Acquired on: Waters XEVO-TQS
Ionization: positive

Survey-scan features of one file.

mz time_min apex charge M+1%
118.934 1.32 2.0e6 - -
146.648 1.32 1.7e6 - -
174.170 1.32 1.4e6 - -
138.199 1.34 3.3e6 - -
137.623 1.34 3.2e6 - -
227.166 1.34 3.1e6 - -
122.006 1.34 2.6e6 - -
120.790 1.34 2.5e6 - -
183.963 1.34 2.5e6 - -
142.551 1.34 2.0e6 - -
120.918 1.34 2.0e6 - -
146.904 1.34 1.9e6 - -
203.996 1.34 1.2e6 - -
146.840 1.35 2.8e6 - -
192.219 1.35 2.7e6 - -
140.119 1.35 1.9e6 - -
194.844 1.35 1.8e6 - -
174.042 1.35 1.8e6 - -
118.998 1.35 1.8e6 - -
108.821 1.37 3.2e6 - -
180.698 1.37 2.8e6 - -
108.693 1.37 2.1e6 - -
256.929 1.37 2.1e6 - -
138.967 1.37 2.0e6 - -
147.160 1.37 1.9e6 - -
183.899 1.37 1.9e6 - -
139.991 1.37 1.8e6 - -
178.842 1.37 1.7e6 - -
121.238 1.37 1.7e6 - -
178.714 1.37 1.7e6 - -
108.757 1.39 3.3e6 - -
109.141 1.39 3.1e6 - -
108.949 1.39 3.0e6 - -
109.077 1.39 2.8e6 - -
109.013 1.39 2.8e6 - -
121.814 1.39 2.6e6 - -
109.269 1.39 2.6e6 - -
108.629 1.39 2.6e6 - -
110.997 1.39 2.6e6 - -
173.850 1.39 2.5e6 - -
146.584 1.39 2.1e6 - -
184.219 1.39 1.9e6 - -
132.439 1.39 1.7e6 - -
217.757 1.39 1.5e6 - -
132.375 1.39 1.5e6 - -
139.927 1.40 2.2e6 - -
108.565 1.40 2.0e6 - -
163.801 1.40 2.0e6 - -
161.561 1.40 1.8e6 - -
133.207 1.40 1.6e6 - -
115.733 1.40 1.5e6 - -
138.647 1.42 2.6e6 - -
160.089 1.42 2.4e6 - -
227.358 1.42 2.2e6 - -
139.735 1.42 2.0e6 - -
217.693 1.42 1.8e6 - -
163.289 1.42 1.8e6 - -
217.565 1.42 1.3e6 - -
177.754 1.42 1.3e6 - -
181.146 1.44 1.9e6 - -
178.970 1.44 1.7e6 - -
183.579 1.44 1.6e6 - -
121.046 1.44 1.4e6 - -
163.865 1.44 1.3e6 - -
122.070 1.45 3.4e6 - -
139.671 1.45 2.6e6 - -
175.450 1.45 2.5e6 - -
226.590 1.45 2.1e6 - -
159.577 1.45 2.0e6 - -
217.885 1.45 1.8e6 - -
238.815 1.45 1.4e6 - -
279.266 1.47 3.4e6 - -
161.817 1.47 2.8e6 - -
173.594 1.47 2.3e6 - -
256.481 1.47 2.1e6 - -
110.613 1.47 2.0e6 - -
134.295 1.47 2.0e6 - -
121.558 1.47 1.9e6 - -
143.255 1.47 1.9e6 - -
177.498 1.47 1.9e6 - -
162.137 1.47 1.8e6 - -
124.694 1.47 1.4e6 - -
173.402 1.47 1.4e6 - -
178.138 1.49 2.5e6 - -
227.294 1.49 2.2e6 - -
177.882 1.49 1.9e6 - -
174.106 1.49 1.7e6 - -
98.324 1.49 1.7e6 - -
217.757 1.49 1.7e6 - -
139.159 1.49 1.5e6 - -
191.259 1.50 3.1e6 - -
191.963 1.50 3.0e6 - -
110.933 1.50 2.6e6 - -
179.034 1.50 1.9e6 - -
218.013 1.50 1.6e6 - -
184.091 1.50 1.4e6 - -
226.526 1.52 1.9e6 - -
217.117 1.52 1.9e6 - -
257.121 1.52 1.8e6 - -
163.673 1.52 1.2e6 - -
181.211 1.54 2.6e6 - -
178.586 1.54 2.4e6 - -
216.541 1.54 1.8e6 - -
146.776 1.55 2.0e6 - -
135.255 1.57 2.9e6 - -
129.814 1.57 1.5e6 - -
138.263 1.57 1.4e6 - -
174.362 1.59 2.1e6 - -
139.863 1.59 1.8e6 - -
219.294 1.59 1.7e6 - -
192.283 1.59 1.5e6 - -
183.771 1.59 1.4e6 - -
227.230 1.60 2.8e6 - -
218.333 1.60 2.6e6 - -
194.716 1.60 2.0e6 - -
161.433 1.60 2.0e6 - -
120.982 1.60 1.9e6 - -
118.549 1.60 1.7e6 - -
122.198 1.62 2.3e6 - -
173.914 1.62 2.2e6 - -
118.742 1.62 2.2e6 - -
161.753 1.62 1.9e6 - -
150.296 1.64 2.6e6 - -
173.786 1.64 2.5e6 - -
139.095 1.64 2.3e6 - -
258.465 1.64 1.6e6 - -
138.135 1.65 3.7e6 - -
140.183 1.65 2.4e6 - -
159.641 1.65 2.2e6 - -
191.323 1.65 1.9e6 - -
146.712 1.65 1.7e6 - -
129.942 1.65 1.5e6 - -
111.189 1.67 2.6e6 - -
256.673 1.67 2.6e6 - -
121.942 1.67 2.4e6 - -
61.329 1.67 2.2e6 - -
133.271 1.67 2.0e6 - -
118.870 1.67 1.9e6 - -
192.219 1.67 1.9e6 - -
282.851 1.67 1.4e6 - -
190.363 1.69 2.9e6 - -
203.228 1.69 2.8e6 - -
159.769 1.69 2.7e6 - -
118.998 1.69 2.5e6 - -
194.844 1.69 2.5e6 - -
118.678 1.69 2.2e6 - -
160.153 1.69 2.0e6 - -
138.839 1.69 2.0e6 - -
131.351 1.69 1.8e6 - -
160.089 1.69 1.7e6 - -
114.965 1.69 1.6e6 - -
131.863 1.69 1.6e6 - -
178.970 1.69 1.6e6 - -
203.164 1.70 2.9e6 - -
139.671 1.70 2.1e6 - -
143.063 1.70 1.7e6 - -
177.818 1.70 1.6e6 - -
177.754 1.72 2.4e6 - -
110.677 1.72 2.2e6 - -
162.201 1.72 2.0e6 - -
184.091 1.72 1.7e6 - -
139.607 1.74 2.8e6 - -
133.207 1.74 2.2e6 - -
181.146 1.74 2.0e6 - -
159.385 1.74 1.9e6 - -
191.451 1.74 1.8e6 - -
227.294 1.74 1.6e6 - -
147.032 1.74 1.6e6 - -
162.329 1.74 1.4e6 - -
132.439 1.75 2.8e6 - -
178.906 1.75 2.4e6 - -
173.722 1.75 2.1e6 - -
120.918 1.75 1.8e6 - -
142.039 1.75 1.7e6 - -
184.027 1.75 1.7e6 - -
116.309 1.77 3.0e6 - -
216.733 1.77 2.9e6 - -
120.278 1.77 2.8e6 - -
181.082 1.77 2.5e6 - -
282.659 1.77 1.9e6 - -
192.859 1.77 1.2e6 - -
192.091 1.79 3.3e6 - -
256.417 1.79 2.9e6 - -
146.648 1.79 2.3e6 - -
161.497 1.79 2.2e6 - -
226.526 1.79 2.1e6 - -
227.358 1.79 2.1e6 - -
146.712 1.79 2.0e6 - -
299.620 1.79 1.6e6 - -
74.386 1.79 1.6e6 - -
160.281 1.79 1.5e6 - -
161.561 1.79 1.3e6 - -
111.061 1.80 2.5e6 - -
142.999 1.80 2.3e6 - -
119.126 1.80 2.0e6 - -
256.289 1.80 2.0e6 - -
130.070 1.80 1.8e6 - -
139.543 1.80 1.7e6 - -
216.797 1.82 2.7e6 - -
160.345 1.82 2.0e6 - -
139.799 1.82 1.8e6 - -
146.584 1.82 1.8e6 - -
132.375 1.82 1.6e6 - -
178.074 1.84 2.0e6 - -
119.190 1.84 1.9e6 - -
159.577 1.84 1.8e6 - -
219.294 1.84 1.7e6 - -
238.879 1.84 1.5e6 - -
202.588 1.85 2.5e6 - -
183.835 1.85 2.2e6 - -
146.968 1.85 2.1e6 - -
162.009 1.85 2.1e6 - -
256.993 1.85 1.9e6 - -
194.780 1.85 1.8e6 - -
118.613 1.85 1.7e6 - -
173.658 1.85 1.6e6 - -
115.733 1.85 1.6e6 - -
121.558 1.85 1.6e6 - -
150.296 1.85 1.5e6 - -
163.289 1.87 2.1e6 - -
139.095 1.87 2.1e6 - -
257.057 1.87 1.9e6 - -
203.932 1.87 1.8e6 - -
133.655 1.87 1.7e6 - -
143.063 1.89 2.0e6 - -
139.479 1.89 1.8e6 - -
137.431 1.89 1.7e6 - -
138.455 1.89 1.7e6 - -
117.717 1.89 1.2e6 - -
175.514 1.90 2.6e6 - -
120.662 1.90 2.5e6 - -
173.978 1.90 2.1e6 - -
217.117 1.90 1.9e6 - -
118.870 1.90 1.8e6 - -
195.036 1.90 1.6e6 - -
120.534 1.90 1.6e6 - -
121.942 1.92 3.1e6 - -
175.450 1.92 3.0e6 - -
120.854 1.92 2.5e6 - -
139.927 1.92 2.3e6 - -
138.839 1.92 2.2e6 - -
184.155 1.92 1.9e6 - -
124.694 1.92 1.6e6 - -
184.091 1.92 1.5e6 - -
177.562 1.92 1.5e6 - -
183.963 1.94 2.7e6 - -
142.551 1.94 1.9e6 - -
135.255 1.96 2.9e6 - -
120.278 1.96 2.5e6 - -
133.911 1.96 1.9e6 - -
120.790 1.97 2.7e6 - -
118.549 1.97 2.3e6 - -
129.942 1.97 2.0e6 - -
176.282 1.97 1.9e6 - -
121.110 1.97 1.8e6 - -
178.906 1.97 1.4e6 - -
138.775 1.99 3.0e6 - -
111.125 1.99 2.5e6 - -
177.690 1.99 2.4e6 - -
138.711 1.99 2.3e6 - -
256.481 1.99 2.3e6 - -
180.634 1.99 2.2e6 - -
118.934 1.99 2.1e6 - -
118.678 1.99 2.1e6 - -
217.181 1.99 1.9e6 - -
115.925 1.99 1.9e6 - -
124.886 1.99 1.5e6 - -
161.945 2.01 3.0e6 - -
174.042 2.01 2.5e6 - -
178.970 2.01 2.3e6 - -
147.032 2.01 1.8e6 - -
146.776 2.01 1.7e6 - -
177.946 2.02 2.7e6 - -
138.583 2.02 2.3e6 - -
194.716 2.02 1.5e6 - -
143.703 2.02 1.4e6 - -
163.289 2.04 2.4e6 - -
184.027 2.04 2.3e6 - -
279.330 2.04 2.2e6 - -
146.904 2.04 1.8e6 - -
141.527 2.04 1.6e6 - -
175.322 2.06 2.6e6 - -
227.294 2.06 2.5e6 - -
159.961 2.06 2.3e6 - -
180.506 2.06 2.0e6 - -
173.786 2.06 2.0e6 - -
161.433 2.06 1.8e6 - -
192.667 2.06 1.5e6 - -
218.013 2.07 1.9e6 - -
161.497 2.07 1.9e6 - -
120.406 2.07 1.9e6 - -
178.650 2.07 1.6e6 - -
202.652 2.09 2.9e6 - -
132.439 2.09 2.8e6 - -
142.679 2.09 2.1e6 - -
118.998 2.09 2.1e6 - -
191.579 2.09 2.0e6 - -
174.362 2.09 2.0e6 - -
161.561 2.09 1.8e6 - -
139.991 2.11 2.3e6 - -
184.219 2.11 2.1e6 - -
146.840 2.11 1.8e6 - -
138.647 2.12 2.8e6 - -
131.991 2.12 2.3e6 - -
176.154 2.12 2.2e6 - -
146.648 2.12 2.1e6 - -
124.758 2.12 1.9e6 - -
180.378 2.12 1.8e6 - -
183.515 2.12 1.4e6 - -
203.804 2.12 1.3e6 - -
131.671 2.14 2.4e6 - -
191.451 2.14 2.2e6 - -
191.387 2.14 2.2e6 - -
178.714 2.14 1.8e6 - -
139.159 2.14 1.8e6 - -
162.201 2.14 1.6e6 - -
120.534 2.14 1.2e6 - -
173.850 2.16 2.5e6 - -
181.018 2.16 2.3e6 - -
192.155 2.16 2.3e6 - -
162.137 2.16 2.2e6 - -
257.057 2.16 2.1e6 - -
194.972 2.16 2.1e6 - -
98.388 2.17 3.6e6 - -
202.524 2.17 3.3e6 - -
160.089 2.17 2.6e6 - -
137.431 2.17 2.0e6 - -
180.442 2.17 1.9e6 - -
173.658 2.17 1.2e6 - -
256.609 2.19 2.5e6 - -
142.743 2.19 2.2e6 - -
149.464 2.19 2.2e6 - -
256.865 2.19 1.8e6 - -
183.707 2.19 1.2e6 - -
121.750 2.21 3.0e6 - -
256.353 2.21 2.4e6 - -
122.006 2.21 2.4e6 - -
139.863 2.21 1.8e6 - -
217.181 2.21 1.8e6 - -
178.010 2.21 1.7e6 - -
204.188 2.21 1.1e6 - -
139.671 2.22 2.4e6 - -
173.978 2.22 2.3e6 - -
142.487 2.22 2.3e6 - -
138.135 2.22 2.1e6 - -
133.271 2.22 2.0e6 - -
219.294 2.22 1.8e6 - -
118.870 2.22 1.7e6 - -
315.557 2.24 2.6e6 - -
162.329 2.24 1.8e6 - -
216.477 2.24 1.4e6 - -
315.621 2.26 3.2e6 - -
316.261 2.26 3.1e6 - -
316.069 2.26 3.1e6 - -
191.643 2.26 3.0e6 - -
315.813 2.26 3.0e6 - -
139.031 2.26 2.4e6 - -
174.170 2.26 1.6e6 - -
132.183 2.26 1.3e6 - -
315.941 2.27 3.1e6 - -
315.685 2.27 2.8e6 - -
316.133 2.27 2.5e6 - -
111.125 2.27 2.4e6 - -
159.641 2.27 2.3e6 - -
316.197 2.27 2.3e6 - -
203.228 2.27 2.1e6 - -
178.906 2.27 2.1e6 - -
316.325 2.27 1.9e6 - -
138.967 2.27 1.8e6 - -
316.453 2.27 1.3e6 - -
316.005 2.29 3.0e6 - -
315.493 2.29 2.2e6 - -
120.598 2.29 2.0e6 - -
138.711 2.29 1.8e6 - -
159.449 2.29 1.6e6 - -
181.082 2.29 1.6e6 - -
315.749 2.31 3.6e6 - -
315.877 2.31 3.0e6 - -
216.541 2.31 2.9e6 - -
177.754 2.31 2.5e6 - -
162.073 2.31 2.4e6 - -
139.735 2.31 2.3e6 - -
138.519 2.31 1.8e6 - -
130.070 2.31 1.7e6 - -
238.879 2.31 1.5e6 - -
192.987 2.31 1.5e6 - -
217.693 2.31 1.4e6 - -
161.561 2.32 2.7e6 - -
142.551 2.32 2.0e6 - -
195.100 2.32 1.7e6 - -
300.004 2.32 1.5e6 - -
180.762 2.34 3.6e6 - -
120.982 2.34 2.5e6 - -
183.771 2.34 2.5e6 - -
172.954 2.34 2.4e6 - -
216.605 2.34 2.3e6 - -
119.446 2.34 2.1e6 - -
282.979 2.34 1.8e6 - -
183.707 2.34 1.7e6 - -
118.998 2.34 1.6e6 - -
